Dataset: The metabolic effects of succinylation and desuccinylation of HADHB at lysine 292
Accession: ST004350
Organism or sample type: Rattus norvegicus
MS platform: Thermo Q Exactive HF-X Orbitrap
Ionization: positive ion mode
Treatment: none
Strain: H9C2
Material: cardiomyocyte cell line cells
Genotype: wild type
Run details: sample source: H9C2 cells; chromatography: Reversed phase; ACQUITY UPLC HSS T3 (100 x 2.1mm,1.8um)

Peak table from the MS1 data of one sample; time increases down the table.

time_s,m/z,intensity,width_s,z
6,80.0500,9.5e6,4,-
7,85.0765,2.1e6,13,-
12,80.0500,9.3e6,8,-
13,101.0716,1.4e6,35,-
16,85.0765,3.2e6,13,-
22,80.0500,1.0e7,8,-
24,76.0400,3.4e6,33,-
28,81.5212,6.9e6,11,-
29,80.0500,9.4e6,9,-
34,391.6741,1.9e6,4,2
34,610.1794,9.6e5,4,-
35,80.0500,9.0e6,3,-
35,109.0227,2.2e6,6,-
35,83.0381,1.8e6,5,-
35,164.0665,1.5e6,4,-
35,138.1072,1.5e6,4,-
35,125.0383,1.3e6,6,-
35,310.6485,1.1e6,4,-
36,123.0407,8.1e6,6,-
36,251.1605,7.6e6,5,1
36,145.6076,6.9e6,6,-
36,343.1441,6.8e6,5,2
36,184.0455,5.2e6,4,-
36,142.0353,5.1e6,4,-
36,95.0444,4.7e6,4,-
36,458.7037,4.0e6,4,2
36,377.6760,3.8e6,4,2
36,94.5463,3.5e6,5,-
36,100.0250,2.9e6,5,-
36,117.0785,2.7e6,4,-
36,83.5364,2.1e6,7,-
36,124.0244,2.1e6,4,-
36,158.1654,1.5e6,4,-
36,168.4444,1.5e6,4,-
36,215.9939,1.4e6,21,-
36,109.5970,1.4e6,4,-
36,82.0144,1.4e6,4,-
36,158.7846,1.3e6,3,-
36,202.0559,1.1e6,4,-
36,103.0506,1.1e6,4,-
36,108.0735,9.8e5,4,-
36,136.6021,9.3e5,4,-
36,132.5786,9.1e5,4,-
36,146.1092,8.6e5,3,-
36,206.0778,7.9e5,3,-
36,200.7656,8.2e6,4,3
36,306.1374,3.5e6,4,-
36,225.0715,2.1e6,4,-
36,300.6464,2.0e6,4,-
36,88.5097,1.0e6,4,-
36,135.4339,9.7e5,4,-
36,176.0916,8.9e5,4,-
37,278.9540,8.5e6,3,-
37,360.9572,7.7e6,3,-
37,240.4488,5.2e6,4,-
37,140.0679,4.5e6,5,-
37,247.0039,2.8e6,4,-
38,205.4385,9.8e6,4,-
38,239.1614,7.6e6,13,-
38,263.1466,4.7e6,6,-
38,135.0027,4.4e6,4,-
38,524.9624,3.6e6,3,-
38,299.0079,3.6e6,3,-
38,115.0869,3.4e6,5,-
38,156.0422,2.8e6,3,-
38,197.0780,2.5e6,8,-
38,273.1420,1.6e6,4,-
38,228.1290,1.6e6,6,-
39,217.0476,1.0e7,8,-
39,302.1437,4.9e6,7,-
39,239.0897,3.1e6,13,-
39,401.2863,2.1e6,7,-
39,171.0632,1.7e6,6,-
39,519.0913,1.0e7,4,-
39,761.5153,1.0e7,2,-
39,177.0612,9.2e6,5,-
39,802.5209,8.0e6,3,-
39,437.0849,7.4e6,4,-
39,125.0211,7.1e6,12,-
39,254.9828,7.0e6,4,-
39,587.0796,5.2e6,3,-
39,341.0664,4.9e6,4,-
39,75.4443,4.8e6,3,-
39,556.5115,4.6e6,3,-
39,925.5288,4.5e6,2,-
39,810.0052,4.5e6,3,-
39,165.0134,3.9e6,4,-
39,87.7485,3.8e6,4,-
39,108.2485,3.8e6,4,-
39,892.0088,3.4e6,2,-
39,490.9613,3.3e6,6,-
39,183.0626,3.3e6,9,-
39,200.0407,3.1e6,5,-
39,84.5557,3.1e6,3,-
39,325.1602,2.9e6,5,-
39,259.0635,2.9e6,4,-
39,87.7516,2.9e6,4,-
39,84.5587,2.5e6,3,-
39,75.4470,2.4e6,3,-
39,474.0062,2.2e6,3,-
39,283.0139,2.0e6,3,-
39,171.0994,1.8e6,6,-
39,309.1657,1.6e6,5,-
40,120.9663,1.1e7,5,-
40,273.0792,6.3e6,4,-
40,155.0789,5.5e6,6,-
40,178.0587,3.4e6,13,-
40,269.2089,2.6e6,7,-
40,237.1459,2.1e6,9,-
40,352.9852,1.6e6,7,-
40,413.2667,1.4e6,4,-
40,157.0473,1.3e6,6,-
40,179.1049,1.1e6,7,-
41,313.2354,6.6e6,7,-
41,308.2178,5.5e6,6,-
41,348.9906,5.0e6,7,-
41,467.1039,4.7e6,7,-
41,357.2608,4.6e6,7,-
41,111.0531,3.1e6,6,-
41,110.0717,2.3e6,7,-
41,155.0680,1.2e6,4,-
42,158.9221,1.1e7,3,-
42,408.9601,5.1e6,4,-
42,124.9376,4.6e6,2,-
42,166.9339,3.1e6,2,-
42,106.0458,1.9e6,5,-
42,202.9033,5.9e6,3,-
42,238.8639,5.5e6,14,-
42,284.9063,5.1e6,4,-
43,434.7399,9.7e6,4,-
43,228.0366,8.6e6,6,-
43,518.6723,6.9e6,4,-
43,378.7772,6.1e6,5,-
43,432.7418,5.6e6,4,-
43,354.7781,5.0e6,4,-
43,296.8216,4.9e6,13,-
43,460.7135,4.5e6,4,-
43,414.7333,4.4e6,5,-
43,356.7743,4.4e6,7,-
43,320.8190,4.1e6,5,-
43,288.0586,2.5e6,13,-
43,287.9930,2.3e6,4,-
44,632.5958,1.1e7,4,-
44,374.7783,7.4e6,4,-
44,436.7358,6.5e6,4,-
44,285.9966,5.4e6,7,-
44,179.9333,4.8e6,13,-
44,530.6509,4.3e6,4,-
44,706.5264,3.9e6,3,-
44,764.4903,3.7e6,3,-
44,474.6917,3.5e6,5,-
44,778.4513,3.2e6,3,-
44,168.9640,2.6e6,6,-
44,416.7317,2.6e6,13,-
44,762.4967,2.4e6,4,-
44,526.6768,1.5e6,4,-
45,504.6289,1.0e7,4,-
45,604.5702,1.0e7,4,-
45,386.7146,9.4e6,4,-
45,564.5845,8.7e6,4,-
45,486.6568,8.7e6,4,-
45,664.5267,8.4e6,3,-
45,154.8804,8.3e6,5,-
45,782.4413,8.1e6,4,-
45,566.5819,8.1e6,3,-
45,216.8335,8.1e6,4,-
45,624.5371,7.5e6,3,-
45,450.6660,7.4e6,4,-
45,508.6268,7.3e6,4,-
45,436.6883,7.2e6,4,-
45,552.6069,7.2e6,4,-
45,562.5857,7.0e6,4,-
45,392.7065,6.8e6,4,-
45,444.6725,6.4e6,4,-
45,780.4477,6.1e6,3,-
45,666.5273,6.0e6,3,-
45,494.6486,6.0e6,4,-
45,784.4383,5.6e6,4,-
45,334.7478,5.5e6,4,-
45,610.5612,5.3e6,4,-
45,576.6364,4.6e6,4,-
45,646.5741,4.5e6,4,-
45,620.5421,4.3e6,3,-
45,410.7579,4.2e6,13,-
45,502.6330,4.1e6,3,-
45,590.6118,3.9e6,5,-
45,378.7306,3.8e6,4,-
45,181.9298,3.7e6,13,-
45,288.7685,3.6e6,4,-
45,404.6859,3.3e6,4,-
45,684.4958,2.8e6,3,-
45,392.7519,2.6e6,4,-
45,343.8618,2.6e6,7,-
45,287.9002,2.4e6,13,-
45,940.3639,1.8e6,3,-
45,454.7397,1.1e7,13,-
45,156.8773,8.4e6,4,-
45,574.8594,8.3e6,6,-
45,340.8224,8.3e6,14,-
45,398.7824,7.5e6,13,-
